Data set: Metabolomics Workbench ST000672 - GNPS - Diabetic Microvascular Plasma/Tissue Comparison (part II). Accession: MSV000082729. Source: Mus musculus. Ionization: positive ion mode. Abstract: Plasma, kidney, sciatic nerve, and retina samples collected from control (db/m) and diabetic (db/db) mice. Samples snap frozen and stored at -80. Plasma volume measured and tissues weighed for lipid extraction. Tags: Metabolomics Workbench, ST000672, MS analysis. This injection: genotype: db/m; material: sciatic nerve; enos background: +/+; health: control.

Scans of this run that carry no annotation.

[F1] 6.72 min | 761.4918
      M/Z   rel_int
===================
  86.0979         4
 125.0002        11
 184.0726       100
 184.8567         4
 184.9613         6
 185.0748        36
 497.3415         4
 759.1581        18

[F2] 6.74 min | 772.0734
      M/Z   rel_int
===================
 184.0726        47
 262.2532         6
 263.2554         4
 504.3426         6
 573.5416        10
 591.5533        12
 599.5007        10
 600.5013         8
 723.4904        13
 724.5013        12
 753.6035        43
 760.5827       100
 761.5875        87
 762.5952         4
 763.5880         4
 772.0736        31

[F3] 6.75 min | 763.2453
      M/Z   rel_int
===================
 184.0728       100
 185.0756        34
 186.0773        21

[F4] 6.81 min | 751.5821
      M/Z   rel_int
===================
 203.1796         6
 292.3009         5
 361.2738        91
 362.2772       100
 364.2615         6
 365.2638         5
 387.2880        11
 388.2928        15
 390.2765        71
 391.2803        64
 484.2809         8
 485.2842        11
 609.5219         6
 610.5262        82
 733.5330        12
 749.1475         4

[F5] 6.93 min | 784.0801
      M/Z   rel_int
===================
 184.0734       100
 578.5130         7
 600.5021         5
 724.4980         8
 760.5810         5
 762.6080         7
 765.6266        16
 766.6160        15
 782.5701         4

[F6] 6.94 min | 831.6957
      M/Z   rel_int
===================
 184.0730        18
 467.3607         4
 603.5312        29
 633.6339         2
 646.5834         1
 651.6426         3
 669.6567         3
 744.5497        24
 813.6792         4
 831.6877       100

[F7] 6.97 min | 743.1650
      M/Z   rel_int
===================
 264.2675        31
 265.2719        12
 278.2839        10
 544.5449         8
 545.5486        11
 562.5527        32
 563.5600        30
 580.5630         5
 602.5169         6
 603.5347        10
 628.5322        12
 724.6027        69
 725.6118       100

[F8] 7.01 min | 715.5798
      M/Z   rel_int
===================
 278.2837         4
 325.2734        38
 326.2771        36
 337.2735         8
 338.2781         8
 339.2901        95
 340.2934       100
 376.2615        50
 377.2651        49
 378.2784         4
 390.2739        23
 391.2803        23
 462.2980         6
 463.3037         7
 573.5244         7
 574.5269        79
 697.5370        10

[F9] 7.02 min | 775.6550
      M/Z   rel_int
===================
 184.0737       100
 185.0768        21
 313.2749        29
 314.2777        24
 339.2898        27
 340.2934        29
 577.5157        21
 578.5219        83
 595.5792        12
 596.5317        28
 613.5941        15
 757.6257        14
 773.1306         6

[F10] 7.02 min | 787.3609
      M/Z   rel_int
===================
 125.0005         7
 184.0735       100
 185.0760        32
 785.0887        14

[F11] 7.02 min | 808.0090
      M/Z   rel_int
===================
 262.2534        18
 263.2559        12
 609.5756        11
 626.5827         6
 627.5896        39
 645.5991         5
 789.6401       100

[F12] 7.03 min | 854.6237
      M/Z   rel_int
===================
 115.1124         1
 124.9997         1
 184.0709        14
 264.2671         1
 630.5554         5
 644.6468         4
 656.6273         6
 669.5638         5
 669.6129         1
 674.6312         8
 692.6554         3
 794.5321         1
 794.5878         2
 796.5564         1
 796.5863         1
 796.6136         3
 836.6556         2
 836.6956        15
 854.6258       100

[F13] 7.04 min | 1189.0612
      M/Z   rel_int
===================
 289.1494         6
 937.1046         6
 993.6469         5
1050.1851         7
1087.3347         7
1087.6671         5
1120.3540        33
1120.6885        23
1123.7223         5
1139.3608         5
1173.2592         8
1173.7557         5
1177.7063        10
1178.0376         6
1183.3798       100
1183.7136        60
1189.0524        13

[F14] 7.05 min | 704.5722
      M/Z   rel_int
===================
 184.0718         4
 267.2876         5
 280.2701         5
 312.2611         4
 313.2730        27
 314.2760        34
 315.2802        20
 339.2898        56
 340.2919       100
 341.2957        67
 364.2600        32
 365.2639        48
 366.2668        28
 390.2767        11
 391.2800        19
 392.2832        14
 463.3004         6
 464.3040         6
 561.5222         7
 562.5272        10
 563.5317        85
 686.5372        11

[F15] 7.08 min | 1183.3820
      M/Z   rel_int
===================
 289.1494         5
 614.3463         3
 831.0179         3
 887.5790         5
 888.0628         3
 902.4807         6
 937.1063         5
 993.6512         8
 994.1386         4
1014.5579         3
1049.6195         3
1050.1932        10
1087.6678        11
1120.3534        23
1120.6935        26
1123.7395         3
1139.6980         5
1173.2607        10
1173.7798         6
1177.7062        10
1178.0520         9
1183.3781       100

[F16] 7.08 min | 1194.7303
      M/Z   rel_int
===================
 289.1475         6
 713.4048         5
 887.5656         5
 937.1117         7
 993.6591         6
1050.1819         9
1087.3403         8
1087.6731         7
1120.3551        23
1120.6969        26
1139.3608         4
1173.2549         9
1177.7059        11
1178.0431         8
1183.3788        98
1183.7141       100
1189.0562        14
1189.3915        14
1194.7390        10

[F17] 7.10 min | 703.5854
      M/Z   rel_int
===================
 266.2846         5
 279.2678         5
 280.2707         5
 311.2573         4
 312.2615         4
 313.2737        45
 314.2772        44
 339.2892        87
 340.2931       100
 364.2613        54
 365.2648        46
 390.2771        25
 391.2804        28
 462.2959         6
 463.3006         8
 561.5226         7
 562.5264        73
 685.5353        11
 701.2943         5

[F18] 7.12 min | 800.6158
      M/Z   rel_int
===================
 184.0736        10
 264.2671         1
 265.2720         2
 339.2878        17
 341.3054         1
 601.5715         1
 602.5771         5
 603.5341        16
 619.5814         2
 620.5905        10
 621.5409         6
 638.6048        10
 740.4868        15
 782.6337        27
 783.6312         1
 800.6206       100

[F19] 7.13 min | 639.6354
      M/Z   rel_int
===================
  88.1138        33
 261.1284         5
 340.2961         8
 534.5096         4
 621.6033        11
 639.6393       100

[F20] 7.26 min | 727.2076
      M/Z   rel_int
===================
 265.2535         4
 335.2638         5
 338.2943         5
 339.2900       100
 340.2857        17
 388.2745         7
 389.2651         7
 390.2743        69
 444.2843        39
 462.2912        17
 585.5280        14
 586.5496         8
 587.5368        43
 587.5892         8
 710.5490        10

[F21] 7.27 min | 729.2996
      M/Z   rel_int
===================
 265.2524         4
 292.2995         7
 293.3025         5
 305.2832         5
 306.2869         4
 339.2877       100
 340.2916        72
 390.2752        79
 391.2791        68
 462.2966        12
 463.3004        13
 587.5378        17
 588.5402        71
 711.5482        13
 727.2306         5

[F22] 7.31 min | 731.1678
      M/Z   rel_int
===================
 339.2885        56
 340.2924       100
 341.2951        79
 342.2980        25
 390.2754        28
 391.2787        51
 392.2825        45
 393.2836        13
 463.2983         5
 464.3046         8
 465.3112         4
 588.5413        12
 589.5453        43
 590.5496        64
 712.5568         4
 713.5565         7

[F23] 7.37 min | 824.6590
      M/Z   rel_int
===================
 262.2515         6
 264.2674         7
 614.5834         5
 626.5821        34
 644.5939        38
 683.5867        10
 806.6459       100
 824.6529        60

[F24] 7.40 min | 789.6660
      M/Z   rel_int
===================
  86.0981         4
 125.0003        11
 184.0727       100
 184.9613         6
 185.0750        39
 525.3731         5
 787.0991        21

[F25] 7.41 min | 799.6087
      M/Z   rel_int
===================
 184.0733        47
 262.2538        10
 263.2552         6
 600.5726         5
 601.5703        29
 602.5836         8
 618.5839         7
 619.5811        44
 637.5925         4
 658.5754        12
 764.6373        22
 781.6370       100
 782.6493        18
 788.6169        16

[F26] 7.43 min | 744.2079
      M/Z   rel_int
===================
 184.0729        40
 339.2948         5
 603.5319       100
 727.5397         4
 742.1857         5

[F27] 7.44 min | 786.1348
      M/Z   rel_int
===================
 184.0738       100
 588.5668        10
 605.6025         6
 606.5815        13
 767.6456        15
 768.6307        44

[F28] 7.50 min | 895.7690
      M/Z   rel_int
===================
  88.1138         4
 184.0707         3
 207.9986         4
 262.2544         3
 264.2624         2
 610.5944         4
 628.6033        22
 646.6093         5
 661.6140         4
 709.6096         2
 710.6131        29
 778.6343         3
 790.6506        57
 808.5983         3
 808.6650        30
 814.6312         4
 837.6981         6
 895.7657       100

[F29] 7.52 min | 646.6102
      M/Z   rel_int
===================
 252.2705         5
 262.2522        19
 264.2670        25
 282.2772         4
 610.5891        13
 628.6015       100
 646.6063        83

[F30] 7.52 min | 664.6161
      M/Z   rel_int
===================
 264.2701        14
 439.1981         5
 495.2599        10
 496.2620        17
 549.4818         9
 552.3235        17
 608.3928        21
 616.6124         4
 628.6030        15
 646.6096       100
 647.5303         5
 664.6171        83

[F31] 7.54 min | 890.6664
      M/Z   rel_int
===================
 184.0722        13
 705.5892         1
 788.6193         2
 789.6166        10
 890.6581       100

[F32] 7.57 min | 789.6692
      M/Z   rel_int
===================
 125.0005         8
 184.0736       100
 185.0760        41
 609.6013         5
 627.6097         7
 787.0975        15

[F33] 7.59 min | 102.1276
      M/Z   rel_int
===================
  60.0480        95
  60.0845        27
 102.1296       100

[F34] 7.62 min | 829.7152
      M/Z   rel_int
===================
 184.0726         7
 630.6092         5
 631.6140        13
 632.6156         6
 648.6230        13
 649.6278        51
 650.6326         6
 666.6341        18
 667.6398       100
 730.5710         4
 769.5269         7
 794.6456         6
 811.6713        37
 812.6749        13

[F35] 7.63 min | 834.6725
      M/Z   rel_int
===================
 184.0727         9
 262.2475         3
 264.2682         3
 636.6114         2
 638.6183         1
 649.6144         4
 654.6215        13
 661.6083         1
 672.6077         2
 775.5829         3
 776.6129         5
 816.6654        26
 834.6620       100

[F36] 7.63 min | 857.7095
      M/Z   rel_int
===================
 184.0748        19
 770.5911         6
 770.6284         2
 774.5267         3
 774.5868         2
 781.6400         2
 782.6477         6
 799.6265         4
 799.6648        29
 799.7133         2
 812.6553         2
 855.0240         3
 857.7029       100

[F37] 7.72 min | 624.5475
      M/Z   rel_int
===================
 325.2719        42
 327.2896        20
 337.2681        17
 339.2899        52
 589.5153       100
 606.6006         9
 607.5112         8
 624.5493        72

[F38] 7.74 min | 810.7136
      M/Z   rel_int
===================
 264.2682        22
 612.6046        18
 630.6153        53
 648.6259         9
 792.6665       100

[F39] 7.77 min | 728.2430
      M/Z   rel_int
===================
 292.2989         4
 339.2884       100
 390.2761        54
 392.2893         5
 462.2970         7
 587.5359        34

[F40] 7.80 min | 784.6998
      M/Z   rel_int
===================
 264.2671        21
 282.2779         5
 574.5886         5
 586.5880        25
 588.6032         5
 604.5978        62
 622.6093        11
 766.6490       100

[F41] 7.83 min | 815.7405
      M/Z   rel_int
===================
 125.0001         5
 184.0731       100
 185.0759        44
 186.0775        18
 617.6011         5
 635.6131         6
 797.6724        31
 813.0838         8

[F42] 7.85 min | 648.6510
      M/Z   rel_int
===================
 252.2672         4
 264.2675        46
 282.2782         7
 612.6042        12
 630.6141       100

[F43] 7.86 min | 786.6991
      M/Z   rel_int
===================
 184.0727         4
 264.2674        12
 265.2710        13
 266.2749         5
 588.5945        11
 604.5989         5
 605.6017        11
 606.6083        44
 624.6229        22
 768.6559       100

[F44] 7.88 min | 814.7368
      M/Z   rel_int
===================
 125.0000         7
 184.0723        83
 185.0750        33
 264.2677        13
 604.5983         6
 616.5981        31
 618.6143         4
 634.6093        39
 652.6265         7
 796.6608       100
 812.0819        10

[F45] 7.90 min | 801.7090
      M/Z   rel_int
===================
 184.0733       100
 603.5878         4
 621.5974         5
 659.5967         5
 660.5979        78
 766.6495         5
 783.6478        20
 784.6566         4

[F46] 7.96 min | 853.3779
      M/Z   rel_int
===================
 119.0853         2
 184.0722         2
 263.0811         1
 341.1237         2
 359.1345         1
 395.2347         3
 459.2134         2
 523.1734         2
 654.6213         1
 655.6172         3
 656.6273         4
 673.6064         1
 673.6295         3
 674.6317         2
 735.3029         2
 794.5687         5
 794.6049         2
 818.6822        11
 835.6800        13
 836.6822         6
 836.7276         1
 853.3702       100

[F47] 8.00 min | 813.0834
      M/Z   rel_int
===================
 284.2946         8
 614.6205         5
 632.6307        87
 650.6414       100
 794.6782         9

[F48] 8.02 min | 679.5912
      M/Z   rel_int
===================
 263.2366         8
 379.2768        21
 380.2830        22
 381.3008        47
 382.3008        61
 407.3141        54
 408.3200        64
 573.4883        14
 574.4891       100
 602.5220        28
 661.6219        10
 662.5325        20

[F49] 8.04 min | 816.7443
      M/Z   rel_int
===================
 124.9997        10
 184.0722       100
 184.9617         5
 185.0741        18
 552.3972         5
 636.6243        11
 654.6356        18
 814.0428        19

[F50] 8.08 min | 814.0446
      M/Z   rel_int
===================
 184.0733       100
 633.6338        20
 651.6455        23
 795.6836        16

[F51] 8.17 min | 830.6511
      M/Z   rel_int
===================
 264.2681        10
 265.2715         9
 620.6216         8
 630.6149         8
 631.6185        15
 632.6208        34
 634.6375         6
 648.6257         8
 649.6290        17
 650.6316        47
 668.6464         9
 811.6804         5
 812.6815       100

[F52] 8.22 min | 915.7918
      M/Z   rel_int
===================
  88.1131         4
 184.0728         2
 264.2627         2
 630.6160         4
 632.6511         2
 648.6256         7
 732.5804         2
 794.6780         4
 795.6824         2
 810.6785        25
 812.7090         2
 813.7072         2
 814.6990         2
 816.6102         2
 816.6534         7
 828.6910         7
 828.7286         2
 842.6428         3
 842.6768         2
 856.6002         3
 857.6931         5
 915.7906       100

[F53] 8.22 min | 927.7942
      M/Z   rel_int
===================
 184.0719         7
 630.6163         5
 648.6217         6
 810.6768        20
 828.6835         5
 868.6754         6
 869.6764       100
 927.7967        12

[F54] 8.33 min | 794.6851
      M/Z   rel_int
===================
 252.2681         2
 264.2679        16
 282.2785         2
 368.3874         1
 444.3271         1
 602.6195         2
 614.6197        14
 616.6353         4
 632.6306         7
 792.1357         2
 794.6799       100

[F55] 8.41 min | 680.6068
      M/Z   rel_int
===================
 381.2990        76
 383.3149        40
 407.3144        54
 409.3298        89
 435.3469         5
 547.4695        31
 575.5001       100
 603.5282        14
 644.6332         4
 662.6392        14
 663.4490         5
 663.5523         6

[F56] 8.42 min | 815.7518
      M/Z   rel_int
===================
 125.0000        10
 184.0723       100
 184.8576         6
 184.9617         5
 185.0656         5
 185.1675         5
 634.6455        12
 635.6478        47
 652.6560        19
 653.6582        98
 797.6856        34
 813.0928        15

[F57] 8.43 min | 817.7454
      M/Z   rel_int
===================
 124.9999         5
 184.0726       100
 185.0755        46
 186.0773        19
 635.6488         6
 636.6527         7
 637.6555        14
 653.6592         8
 654.6617        11
 655.6661        25
 799.6902        15
 815.0892         9

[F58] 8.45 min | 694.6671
      M/Z   rel_int
===================
 292.2969         5
 310.3104         6
 579.5278        21
 658.6438         6
 676.6526       100
 694.6678        90

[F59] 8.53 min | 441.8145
      M/Z   rel_int
===================
  86.0984         5
 163.0176         4
 321.2096       100
 379.2776         6
 379.2893        11
 441.8173        29

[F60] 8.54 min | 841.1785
      M/Z   rel_int
===================
 184.0726        62
 292.3008        11
 642.6555         6
 654.6226         5
 657.6359         8
 658.6397         4
 660.6568        80
 661.6648        13
 678.6670       100
 679.6698        20
 778.5972        13
 781.6227        16
 807.5991         7
 815.6849        16
 815.7090        12
 822.7108        20
 823.6981         6
 823.7303         6
 837.6804        40
 841.1711        14
